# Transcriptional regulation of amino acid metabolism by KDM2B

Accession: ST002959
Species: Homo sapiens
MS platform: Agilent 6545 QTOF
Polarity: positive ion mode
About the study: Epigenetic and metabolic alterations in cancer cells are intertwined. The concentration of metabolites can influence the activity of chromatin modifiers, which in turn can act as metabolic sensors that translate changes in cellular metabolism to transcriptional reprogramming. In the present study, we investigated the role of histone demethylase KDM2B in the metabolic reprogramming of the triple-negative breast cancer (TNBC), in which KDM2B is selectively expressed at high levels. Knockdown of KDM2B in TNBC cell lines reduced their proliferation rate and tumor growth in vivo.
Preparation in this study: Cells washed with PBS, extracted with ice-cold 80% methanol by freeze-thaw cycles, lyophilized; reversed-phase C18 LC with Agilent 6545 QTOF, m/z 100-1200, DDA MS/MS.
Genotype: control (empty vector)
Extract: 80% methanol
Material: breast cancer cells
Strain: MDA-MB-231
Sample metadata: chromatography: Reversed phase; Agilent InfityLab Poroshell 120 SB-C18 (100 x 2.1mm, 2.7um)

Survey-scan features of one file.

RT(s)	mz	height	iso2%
1006	379.214	2.3e5	-
1006	370.331	2.1e5	-
1006	255.231	1.4e6	-
1006	564.429	4.2e5	-
1006	430.389	3.0e5	-
1006	237.220	2.0e5	-
1006	273.242	1.9e5	-
1007	317.268	3.6e5	-
1007	223.205	3.5e5	-
1008	197.010	8.6e5	-
1008	400.377	2.0e5	-
1008	241.227	2.9e5	-
1009	272.258	3.9e5	-
1009	328.215	2.8e5	-
1009	367.367	2.7e5	-
1009	298.273	2.4e5	-
1010	339.206	4.8e5	-
1010	760.463	1.9e5	-
1010	399.346	1.7e5	-
1011	199.180	7.5e5	-
1011	332.331	5.0e5	-
1011	672.410	1.7e5	-
1011	610.182	1.6e5	-
1011	388.393	1.2e6	-
1011	353.352	8.0e5	-
1011	330.263	2.1e5	-
1012	372.347	7.0e5	-
1012	428.198	2.9e5	-
1012	716.437	2.0e5	-
1012	114.055	1.9e5	-
1013	383.140	1.3e6	-
1013	400.166	5.3e5	-
1013	480.157	2.5e5	-
1013	300.288	2.0e5	-
1013	361.312	1.7e5	-
1013	281.258	1.2e6	-
1013	261.242	2.0e5	-
1013	371.100	1.9e5	-
1014	494.324	3.3e5	-
1014	381.383	3.1e5	-
1014	131.961	2.0e5	-
1014	278.268	2.0e5	-
1015	442.444	3.3e5	-
1015	414.357	2.1e5	-
1016	416.390	3.8e5	-
1017	326.268	6.5e5	-
1017	322.295	2.4e5	-
1017	114.091	2.1e5	-
1018	344.314	1.5e6	-
1018	502.292	5.0e5	-
1018	442.367	4.0e5	-
1018	172.987	1.8e5	-
1018	183.101	1.7e5	-
1019	321.239	6.9e5	-
1019	311.293	5.4e5	-
1019	366.320	5.3e5	-
1019	328.321	4.1e5	-
1019	315.252	2.1e5	-
1019	458.326	1.9e5	-
1019	343.284	1.8e5	-
1020	636.592	6.7e5	20
1020	345.318	4.4e5	-
1020	330.300	2.8e5	-
1020	346.330	1.8e5	-
1020	281.258	8.4e5	-
1020	544.340	3.1e5	-
1020	229.199	3.0e5	-
1020	586.398	2.5e5	-
1020	395.398	2.1e5	-
1020	286.245	1.7e5	-
1020	227.211	1.6e5	-
1020	520.339	1.6e5	-
1021	410.346	7.0e5	-
1021	293.208	3.9e5	-
1021	265.252	2.9e5	-
1021	324.252	2.8e5	-
1021	114.055	2.0e5	-
1022	253.216	1.1e6	-
1022	369.383	6.7e5	-
1022	321.314	4.9e5	-
1022	272.258	4.0e5	-
1022	402.375	2.9e5	-
1022	398.373	2.1e5	-
1022	438.266	7.4e5	-
1022	454.373	6.3e5	-
1022	425.409	5.9e5	-
1022	370.294	5.3e5	-
1022	298.273	4.7e5	-
1022	397.414	2.4e5	-
1022	438.411	1.7e5	-
1023	586.546	1.6e5	-
1024	498.399	6.6e5	-
1024	157.133	3.6e5	-
1024	414.321	3.5e5	-
1024	185.164	2.0e5	-
1024	380.197	1.1e6	-
1024	436.260	1.1e6	-
1024	700.506	8.4e5	12
1024	283.072	3.0e5	-
1024	439.268	2.3e5	-
1024	385.152	2.0e5	-
1025	422.288	1.4e6	-
1025	318.300	1.3e6	-
1025	177.980	7.0e5	-
1025	405.263	6.0e5	-
1025	542.426	5.6e5	-
1026	103.131	1.4e6	-
1026	586.451	7.7e5	-
1026	368.315	4.5e5	-
1026	127.112	2.4e5	-
1026	323.255	2.3e5	-
1026	436.433	1.7e5	-
1027	647.644	5.2e5	-
1027	407.279	4.9e5	-
1027	458.347	4.1e5	-
1027	301.273	2.8e5	-
1027	424.304	2.7e5	-
1027	402.337	2.1e5	-
1027	395.387	1.8e5	-
1027	630.477	8.1e5	-
1027	267.268	5.3e5	-
1027	404.373	4.1e5	-
1027	502.372	3.7e5	-
1027	459.239	2.9e5	-
1027	315.252	2.6e5	-
1027	327.336	1.6e5	-
1028	381.296	1.1e6	-
1028	334.294	3.1e5	-
1028	674.503	3.0e5	-
1028	372.240	1.8e5	-
1028	131.975	1.8e5	-
1029	341.304	1.1e6	-
1029	319.303	2.5e5	-
1030	326.304	5.7e5	-
1030	295.274	4.6e5	-
1030	546.399	3.5e5	-
1030	358.330	2.6e5	-
1031	502.316	1.6e6	5
1031	116.143	8.8e5	-
1031	590.425	4.1e5	-
1031	634.452	3.5e5	-
1031	485.289	3.5e5	-
1031	530.347	3.4e5	-
1031	274.273	2.9e5	-
1031	430.406	2.4e5	-
1031	962.635	1.6e5	-
1031	320.279	7.2e5	-
1031	303.252	6.5e5	-
1031	678.479	2.4e5	-
1031	325.235	2.0e5	-
1033	407.268	9.8e5	-
1033	362.210	7.1e5	-
1033	435.300	2.4e5	-
1033	232.075	2.3e5	-
1034	722.504	1.9e5	-
1034	532.439	4.5e5	-
1034	708.597	2.0e5	-
1034	600.412	1.9e5	-
1034	468.458	1.7e5	-
1035	399.357	7.0e5	-
1036	456.331	1.9e5	-
1036	422.288	8.0e5	-
1037	281.247	6.9e5	-
1037	127.112	3.7e5	-
1037	367.132	3.6e5	-
1037	336.309	1.9e5	-
1038	321.239	1.7e5	-
1039	496.339	6.7e5	-
1039	381.383	3.4e5	-
1039	380.335	3.0e5	-
1039	269.258	2.5e5	-
1039	335.164	2.0e5	-
1040	330.209	8.5e5	-
1040	424.362	5.5e5	-
1040	416.267	1.9e5	-
1041	468.388	5.9e5	-
1042	688.520	1.4e6	9
1042	290.268	6.0e5	-
1042	272.258	4.8e5	-
1042	522.436	2.4e5	-
1042	114.055	1.9e5	-
1043	512.414	8.1e5	-
1043	732.545	6.9e5	-
1043	776.572	2.6e5	-
1043	398.361	2.0e5	-
1043	450.357	1.7e5	-
1043	346.295	1.6e5	-
1043	556.441	1.2e6	5
1043	181.049	6.4e5	-
1043	389.267	2.7e5	-
1043	413.265	2.4e5	-
1043	454.460	2.0e5	-
1043	397.303	1.6e5	-
1044	255.231	1.0e6	-
1044	292.284	7.0e5	-
1044	275.258	5.8e5	-
1044	300.289	2.5e5	-
1047	316.284	1.5e6	-
1047	422.288	6.6e5	-
1047	269.247	5.9e5	-
